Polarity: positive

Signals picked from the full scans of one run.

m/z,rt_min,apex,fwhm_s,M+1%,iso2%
435.355,17.76,9.6e1,15,-,-
500.396,17.76,8.1e1,10,-,-
484.472,17.76,7.6e1,3,-,-
322.288,17.76,7.5e1,10,-,-
448.368,17.76,7.4e1,7,-,-
583.579,17.76,6.7e1,4,-,-
744.551,17.76,6.0e1,5,-,-
195.123,17.76,5.1e1,8,-,-
398.355,17.76,4.8e1,3,-,-
674.483,17.76,4.7e1,4,-,-
464.400,17.77,1.4e2,7,-,-
419.321,17.77,1.3e2,17,-,-
672.604,17.77,1.3e2,8,-,-
433.338,17.77,9.7e1,14,-,-
501.398,17.77,9.6e1,5,-,-
555.437,17.77,9.5e1,4,-,-
441.332,17.77,9.2e1,4,-,-
437.365,17.77,9.1e1,11,-,-
689.514,17.77,7.8e1,8,-,-
706.678,17.77,6.9e1,3,-,-
405.309,17.77,6.9e1,14,-,-
367.310,17.77,5.5e1,4,-,-
336.287,17.77,5.3e1,6,-,-
327.243,17.77,4.3e1,4,-,-
463.382,17.78,1.3e2,11,-,-
491.416,17.78,1.3e2,4,-,-
421.341,17.78,1.2e2,10,-,-
499.388,17.78,1.1e2,33,-,-
696.611,17.78,9.2e1,5,-,-
666.660,17.78,8.2e1,9,-,-
597.598,17.78,6.7e1,3,-,-
711.587,17.78,5.9e1,4,-,-
359.232,17.78,5.3e1,5,-,-
431.325,17.78,8.5e1,6,-,-
703.523,17.78,8.4e1,7,-,-
705.509,17.78,7.5e1,5,-,-
610.166,17.78,7.4e1,9,-,-
717.516,17.78,4.6e1,2,-,-
451.380,17.79,1.2e2,12,-,-
647.599,17.79,1.0e2,3,-,-
